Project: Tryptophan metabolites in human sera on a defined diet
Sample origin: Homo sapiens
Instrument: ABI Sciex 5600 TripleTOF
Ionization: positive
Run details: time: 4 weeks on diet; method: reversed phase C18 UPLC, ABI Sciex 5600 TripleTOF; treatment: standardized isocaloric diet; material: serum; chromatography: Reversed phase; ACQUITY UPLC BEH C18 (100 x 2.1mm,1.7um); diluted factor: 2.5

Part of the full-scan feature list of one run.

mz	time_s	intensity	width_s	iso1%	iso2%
161.028	216	5.9e1	18	-	-
200.112	216	5.8e1	14	-	-
133.941	216	4.2e1	41	-	-
154.101	219	1.6e2	55	-	-
232.137	219	4.6e1	16	-	-
111.018	219	3.3e1	21	-	-
166.102	221	2.7e2	11	-	-
107.058	221	1.5e2	18	-	-
197.104	221	9.0e1	30	-	-
115.085	221	8.5e1	18	-	-
209.139	221	7.3e1	16	-	-
97.109	221	7.2e1	18	-	-
111.972	221	6.5e1	18	-	-
182.981	221	4.6e1	51	-	-
239.174	223	5.8e2	12	-	-
137.073	223	1.7e2	25	-	-
147.058	223	1.6e2	18	-	-
132.114	223	1.4e2	14	-	-
195.121	226	5.8e2	18	-	-
179.090	226	1.6e2	23	-	-
141.002	226	1.6e2	14	-	-
351.347	226	1.5e2	18	-	-
202.130	226	1.4e2	18	-	-
101.949	226	1.2e2	25	-	-
95.057	226	1.1e2	32	-	-
138.992	226	1.0e2	23	-	-
160.112	226	1.0e2	25	-	-
115.098	226	9.9e1	32	-	-
211.119	226	8.2e1	21	-	-
322.907	226	6.5e1	46	-	-
131.132	226	6.5e1	18	-	-
127.123	226	4.1e1	18	-	-
239.116	228	3.2e2	21	-	-
163.091	228	2.1e2	9	-	-
135.092	228	1.5e2	11	-	-
143.120	228	9.4e1	9	-	-
116.983	228	6.5e1	41	-	-
177.108	230	6.5e2	14	-	-
118.096	230	5.5e2	51	-	-
236.968	230	4.6e2	18	-	-
210.945	230	4.5e2	23	-	-
149.106	230	3.6e2	23	-	-
177.966	230	3.1e2	14	-	-
152.087	230	2.6e2	14	-	-
288.930	230	2.5e2	16	-	-
121.076	230	2.3e2	18	-	-
465.495	230	2.0e2	11	-	-
99.052	230	1.9e2	18	-	-
102.100	230	1.9e2	21	-	-
124.050	230	1.8e2	14	-	-
335.162	230	1.7e2	23	-	-
144.114	230	1.6e2	28	-	-
138.070	230	1.6e2	23	-	-
354.359	230	1.5e2	14	-	-
200.147	230	1.4e2	14	-	-
100.083	230	1.4e2	23	-	-
124.100	230	1.4e2	14	-	-
383.336	230	1.3e2	14	-	-
119.097	230	1.2e2	23	-	-
132.078	230	1.1e2	48	-	-
185.145	230	9.2e1	9	-	-
172.149	230	8.9e1	23	-	-
109.037	230	7.1e1	108	-	-
129.983	230	7.0e1	25	-	-
100.940	230	6.8e1	37	-	-
84.086	230	5.0e1	14	-	-
217.883	230	4.3e1	55	-	-
231.145	232	2.9e2	11	-	-
193.939	232	8.1e1	30	-	-
209.158	235	1.2e2	11	-	-
186.131	235	5.5e1	34	-	-
55.011	237	2.4e2	21	-	-
158.133	237	1.9e2	18	-	-
167.087	237	1.2e2	16	-	-
121.111	237	6.2e1	28	-	-
227.963	237	4.6e1	21	-	-
148.108	237	3.7e1	16	-	-
79.004	237	3.6e1	32	-	-
391.327	239	4.4e2	39	-	-
126.976	239	2.5e2	44	-	-
136.933	239	2.2e2	9	-	-
156.980	239	2.1e2	62	-	-
358.244	239	2.0e2	14	-	-
258.126	239	1.7e2	57	-	-
154.067	239	1.7e2	21	-	-
175.995	239	1.6e2	12	-	-
270.919	239	1.6e2	18	-	-
238.966	239	1.6e2	32	-	-
189.028	239	1.6e2	11	-	-
94.072	239	1.2e2	18	-	-
179.127	239	1.1e2	16	-	-
171.082	239	9.6e1	14	-	-
212.942	239	7.4e1	18	-	-
255.261	239	5.4e1	16	-	-
138.107	239	5.3e1	12	-	-
176.109	239	4.5e1	16	-	-
88.082	239	4.2e1	28	-	-
197.935	242	1.1e2	25	-	-
128.081	242	1.0e2	34	-	-
230.127	242	9.5e1	14	-	-
154.982	242	5.4e1	16	-	-
130.019	242	4.9e1	16	-	-
120.091	242	4.6e1	16	-	-
187.116	244	4.3e2	18	-	-
95.093	244	2.8e2	21	-	-
105.078	244	1.9e2	16	-	-
124.097	244	1.7e2	39	-	-
133.079	244	8.0e1	25	-	-
170.135	244	7.0e1	21	-	-
184.118	244	5.7e1	30	-	-
209.141	244	5.1e1	18	-	-
226.980	244	3.6e1	23	-	-
195.082	246	1.7e2	18	-	-
87.050	249	3.2e2	7	-	-
115.048	249	2.5e2	14	-	-
154.137	249	1.6e2	16	-	-
155.086	249	1.5e2	18	-	-
157.100	249	7.5e1	21	-	-
153.069	249	6.2e1	14	-	-
142.102	249	5.1e1	28	-	-
209.104	251	9.8e1	32	-	-
141.104	253	2.5e2	18	-	-
191.955	253	5.9e1	28	-	-
136.074	255	5.8e2	21	-	-
391.328	255	4.6e2	11	-	-
211.117	255	2.8e2	11	-	-
371.355	255	2.5e2	9	-	-
384.346	255	2.3e2	23	-	-
118.948	255	2.2e2	21	-	-
135.092	255	2.1e2	11	-	-
185.106	255	1.7e2	23	-	-
202.127	255	1.7e2	11	-	-
101.069	255	1.5e2	11	-	-
153.142	255	1.3e2	9	-	-
116.985	255	1.3e2	18	-	-
127.086	255	1.3e2	11	-	-
212.996	255	1.3e2	37	-	-
126.983	255	1.2e2	14	-	-
392.340	255	1.2e2	23	-	-
139.051	255	1.0e2	14	-	-
193.106	255	1.0e2	7	-	-
369.394	255	8.4e1	34	-	-
351.344	255	8.2e1	18	-	-
141.994	255	6.9e1	21	-	-
111.126	255	6.9e1	11	-	-
112.051	255	6.2e1	14	-	-
111.973	255	6.2e1	28	-	-
70.071	255	4.9e1	16	-	-
116.116	255	4.7e1	25	-	-
202.976	255	4.1e1	16	-	-
305.193	258	6.6e2	9	-	-
128.118	258	4.4e2	9	-	-
174.129	258	2.0e2	11	-	-
111.089	258	1.9e2	9	-	-
174.072	258	9.9e1	12	-	-
102.063	258	3.5e1	14	-	-
101.032	258	2.7e1	21	-	-
341.133	260	2.1e2	12	-	-
113.116	260	1.4e2	30	-	-
115.096	260	1.3e2	12	-	-
125.071	260	1.2e2	18	-	-
166.106	260	8.7e1	18	-	-
146.946	260	8.7e1	9	-	-
314.183	260	7.5e1	18	-	-
138.000	260	7.0e1	14	-	-
91.512	260	4.9e1	57	-	-
126.066	262	2.0e2	12	-	-
171.096	262	8.1e1	34	-	-
155.097	262	8.1e1	18	-	-
121.075	262	7.5e1	18	-	-
129.983	262	6.3e1	16	-	-
144.996	262	5.7e1	30	-	-
239.175	262	5.6e1	16	-	-
99.957	262	5.0e1	28	-	-
83.946	262	4.0e1	34	-	-
185.004	262	3.9e1	16	-	-
221.141	265	1.4e2	14	-	-
107.058	265	1.4e2	12	-	-
151.124	265	1.3e2	14	-	-
167.123	265	1.3e2	39	-	-
193.143	265	1.2e2	14	-	-
181.139	265	4.3e1	21	-	-
181.001	265	3.2e1	30	-	-
139.020	267	2.5e2	14	-	-
161.031	267	1.6e2	9	-	-
194.100	267	1.3e2	16	-	-
327.115	267	9.9e1	37	-	-
155.016	267	6.5e1	18	-	-
102.962	267	5.6e1	32	-	-
126.971	269	5.7e2	14	-	-
97.974	269	5.5e2	18	-	-
371.364	269	5.4e2	14	-	-
128.981	269	5.1e2	9	-	-
239.114	269	4.8e2	9	-	-
119.095	269	4.5e2	11	-	-
80.055	269	4.2e2	21	-	-
161.149	269	4.2e2	14	-	-
128.962	269	4.1e2	23	-	-
258.914	269	3.9e2	14	-	-
149.105	269	3.8e2	21	-	-
